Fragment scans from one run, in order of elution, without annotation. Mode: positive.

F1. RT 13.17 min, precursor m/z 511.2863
masses = [82.9492,120.0898,142.9408,144.9402,160.9503,177.0141,216.1287,220.0353,236.2388,237.2398,240.2779,254.2441,264.8784,285.2943,309.3289,339.2860,420.3841,436.8243,450.5380,462.4639,468.3643,474.4757,492.4723,503.9758,506.7119,508.5487,508.8109,511.2808]
heights = [4,7,100,20,6,5,7,5,27,14,6,12,5,6,5,11,5,6,4,7,5,4,17,5,4,15,5,58]

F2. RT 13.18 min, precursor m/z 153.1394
masses = [110.0709,153.1403]
heights = [14,100]

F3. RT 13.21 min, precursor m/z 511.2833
masses = [79.0552,115.9636,142.9375,144.9344,158.9194,160.9503,225.2356,236.2347,240.1802,257.2744,291.2294,339.2986,492.4789,493.5034,508.5412,509.5604,511.2849]
heights = [4,5,100,12,4,11,4,16,4,5,5,5,13,9,18,5,37]

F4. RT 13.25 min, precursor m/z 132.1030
masses = [86.0984,97.0138,121.9688,132.1042]
heights = [69,8,5,100]

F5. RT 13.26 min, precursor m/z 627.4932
masses = [167.0567,199.0946,233.2373,246.8376,247.1262,254.2392,271.2261,303.2228,307.2615,330.2801,345.3580,347.1764,370.3080,387.2257,561.4113,570.3022,606.5060,611.4959,612.4530,624.6223,625.3323,625.3892,625.4773,625.9686]
heights = [22,26,15,24,54,27,21,20,27,17,16,23,32,17,14,16,21,41,15,14,12,62,100,12]

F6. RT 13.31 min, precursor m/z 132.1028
masses = [86.0986,87.1011,132.1035]
heights = [100,5,90]

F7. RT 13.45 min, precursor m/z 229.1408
masses = [86.0964,90.9811,109.0675,119.9789,147.0937,148.0881,162.0477,163.9673,184.8615,186.9633,186.9922,189.1144,190.8904,229.1414]
heights = [3,11,4,4,4,4,3,16,3,4,4,3,3,100]

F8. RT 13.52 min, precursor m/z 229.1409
masses = [119.9813,127.8784,131.0635,145.9578,148.0907,158.9648,162.9063,163.9641,164.9695,184.8856,186.9833,187.9928,188.9114,189.1232,190.1166,213.0941,229.1394]
heights = [8,4,4,5,6,4,5,9,4,3,4,5,4,4,6,5,100]

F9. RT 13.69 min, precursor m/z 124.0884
masses = [123.0564,123.0933,123.9681,124.0195,124.0417,124.0883]
heights = [6,22,2,2,6,100]

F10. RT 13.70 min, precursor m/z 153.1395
masses = [152.0587,152.0979,152.1152,153.0635,153.1056,153.1390]
heights = [5,9,7,15,12,100]

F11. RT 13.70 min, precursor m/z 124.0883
masses = [83.0623,84.0454,124.0885]
heights = [1,2,100]

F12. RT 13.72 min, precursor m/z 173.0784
masses = [172.0757,172.1278,172.1701,173.0785,173.1081]
heights = [7,9,5,100,14]

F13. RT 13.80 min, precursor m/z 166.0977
masses = [120.0853,124.0907,138.1030,138.1307,148.0860]
heights = [35,100,43,34,31]

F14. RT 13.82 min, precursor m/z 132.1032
masses = [86.0979,108.8841,115.9636,119.9062,121.9678,132.1034]
heights = [100,7,7,5,16,91]

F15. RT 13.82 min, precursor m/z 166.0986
masses = [107.0604,120.0792,124.0849,132.0605,138.1018,149.0837,154.9832,166.1002]
heights = [8,8,32,12,12,8,8,100]

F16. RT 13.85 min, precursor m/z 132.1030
masses = [86.0985,117.0592,120.0290,121.9691,122.9682,132.1036]
heights = [100,11,9,15,8,92]

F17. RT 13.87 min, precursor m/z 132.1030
masses = [86.0978,87.1032,88.0071,107.0184,115.9650,132.1041]
heights = [61,3,7,7,5,100]

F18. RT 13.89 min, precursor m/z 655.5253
masses = [346.2552,586.5079,587.5243,652.4783,653.5134,655.5273]
heights = [10,13,5,5,100,86]

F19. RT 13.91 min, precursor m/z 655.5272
masses = [233.1486,247.1694,282.2791,347.2437,348.2648,586.5173,587.5179,652.4406,652.5101,652.7634,653.5128,655.5233]
heights = [8,11,5,7,8,18,8,4,5,4,100,89]

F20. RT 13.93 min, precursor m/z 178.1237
masses = [118.9793,119.0506,138.0773,150.1021,178.1201]
heights = [11,12,11,8,100]

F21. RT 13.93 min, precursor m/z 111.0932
masses = [87.9937,97.0098,98.0067,106.0189,109.0181,111.0936]
heights = [20,43,28,21,18,100]

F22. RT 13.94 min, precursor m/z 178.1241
masses = [91.9629,119.0522,132.0797,137.0816,178.1214]
heights = [11,32,10,10,100]

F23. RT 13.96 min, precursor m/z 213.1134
masses = [171.0903,173.0921,213.1110]
heights = [9,9,100]

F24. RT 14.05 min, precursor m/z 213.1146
masses = [130.0930,145.0425,168.0026,171.1027,198.1037,213.1151]
heights = [13,8,6,7,8,100]

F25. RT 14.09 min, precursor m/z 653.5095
masses = [110.0372,158.9565,179.1029,180.1088,195.1221,217.1786,223.1360,256.2611,273.1719,275.1583,283.1187,308.2790,313.2171,318.2585,328.9412,346.2420,348.2592,357.2308,420.8826,440.8054,488.8680,586.5134,588.5359,589.5431,633.5861,650.1982,651.4830,653.5156]
heights = [7,4,8,7,5,4,4,5,6,5,4,5,4,5,4,10,4,4,7,5,4,9,5,4,4,4,8,100]

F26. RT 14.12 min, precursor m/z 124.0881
masses = [82.0692,82.9397,124.0878]
heights = [2,1,100]

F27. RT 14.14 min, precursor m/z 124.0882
masses = [78.9951,110.8467,124.0873]
heights = [2,1,100]

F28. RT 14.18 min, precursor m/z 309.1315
masses = [107.9690,144.9075,175.0315,185.8895,238.8649,240.9033,268.9983,291.1941,291.2386,307.1708,309.1295]
heights = [8,7,7,7,14,5,7,7,8,10,100]

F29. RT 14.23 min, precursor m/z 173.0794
masses = [130.0671,144.0862,173.0788]
heights = [9,7,100]

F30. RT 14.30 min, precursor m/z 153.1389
masses = [137.1082,153.1407]
heights = [5,100]

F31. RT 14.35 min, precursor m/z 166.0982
masses = [82.0647,123.0806,124.0977,125.0713,126.1033,148.0877,149.0790,163.9612,166.1001]
heights = [12,9,13,15,14,20,8,10,100]

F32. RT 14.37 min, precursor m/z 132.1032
masses = [86.0995,90.9366,97.0126,109.0173,121.9594,121.9745,123.9682,132.1039]
heights = [58,12,12,8,6,6,7,100]

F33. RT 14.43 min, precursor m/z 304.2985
masses = [80.9505,91.0587,101.0706,190.9015,212.2350,213.2393,215.8862,234.9760,254.0805,304.2967]
heights = [8,20,10,8,6,8,6,16,18,100]

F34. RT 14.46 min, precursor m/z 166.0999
masses = [120.0767,124.0876,125.0816,148.0833,149.0718,149.1065,151.0708,166.0974]
heights = [6,30,20,20,9,8,16,100]

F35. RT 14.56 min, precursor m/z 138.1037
masses = [77.0417,97.0780,98.0934,121.0702,124.1015,138.1002]
heights = [8,9,11,9,9,100]

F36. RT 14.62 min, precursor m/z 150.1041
masses = [80.9499,82.9461,83.0639,90.9753,96.0685,110.0893,133.0323,150.1010]
heights = [13,19,5,6,6,8,10,100]

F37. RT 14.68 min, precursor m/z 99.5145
masses = [88.0055,89.0065,97.0113,97.1131,98.0097]
heights = [46,16,100,7,12]

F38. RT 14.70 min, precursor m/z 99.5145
masses = [88.0072,89.0032,97.0118,98.0100]
heights = [35,5,100,13]

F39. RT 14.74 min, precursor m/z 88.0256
masses = [78.0014,86.0080]
heights = [25,100]

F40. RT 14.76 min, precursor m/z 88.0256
masses = [78.0007,80.9449,86.0098,86.1129]
heights = [50,4,100,8]

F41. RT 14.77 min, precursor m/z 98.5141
masses = [78.0023,86.0087,87.0067,95.0155,96.0115,97.0111]
heights = [7,5,100,6,85,9]

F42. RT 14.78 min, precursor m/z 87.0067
masses = [77.0045,84.0147,87.0086]
heights = [41,81,100]

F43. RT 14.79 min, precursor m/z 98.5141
masses = [78.0015,86.0098,87.0063,88.0072,95.0138,96.0117,97.0119]
heights = [9,14,100,4,10,99,7]

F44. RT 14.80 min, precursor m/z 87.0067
masses = [86.0098,86.0985,86.9650,87.0047]
heights = [100,6,6,14]

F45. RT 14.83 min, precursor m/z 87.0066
masses = [77.0036,84.0119,87.0050]
heights = [58,15,100]

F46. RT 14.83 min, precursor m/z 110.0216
masses = [78.0018,86.0088,87.0066,95.0134,96.0115,97.0112,98.0165,99.0147,105.0161]
heights = [16,7,100,7,67,5,9,34,9]

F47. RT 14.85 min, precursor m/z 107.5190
masses = [84.0144,86.0100,87.0064,88.9542,91.9575,92.9612,93.0230,95.0143,96.0114,97.9566,99.0168,99.9483,104.0189]
heights = [29,100,77,12,10,12,75,83,51,25,18,12,15]

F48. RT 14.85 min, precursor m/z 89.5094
masses = [78.0015,86.0090,87.0067]
heights = [7,11,100]

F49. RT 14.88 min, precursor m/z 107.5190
masses = [75.0144,77.0035,86.0081,87.0045,88.9547,93.0229,95.0149,95.8686,96.0154,97.9541,98.0164,99.9579]
heights = [11,32,72,19,21,92,100,9,53,18,15,13]

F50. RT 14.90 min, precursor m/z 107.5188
masses = [77.0034,81.9985,83.9845,84.0159,86.0078,87.0093,93.0214,95.0139,96.0099,96.0885,97.0083,97.0818,97.9540,98.0157,99.0165]
heights = [10,6,9,11,100,25,66,72,28,7,9,7,8,12,20]

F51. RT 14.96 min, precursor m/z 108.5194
masses = [78.0015,86.0089,87.0068,90.9493,95.0146,96.0118,97.0117,99.9495,105.0173]
heights = [6,14,100,11,6,56,6,24,5]

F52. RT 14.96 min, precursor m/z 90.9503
masses = [78.0017,87.0070,90.9496]
heights = [7,100,17]

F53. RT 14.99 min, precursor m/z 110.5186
masses = [78.0017,86.0089,87.0068,88.0065,90.9506,95.0144,96.0122,97.0114,99.0164,99.9500,106.0167]
heights = [6,19,100,8,6,5,50,18,9,14,10]

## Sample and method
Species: Mus musculus
Acquired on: maXis
Preparation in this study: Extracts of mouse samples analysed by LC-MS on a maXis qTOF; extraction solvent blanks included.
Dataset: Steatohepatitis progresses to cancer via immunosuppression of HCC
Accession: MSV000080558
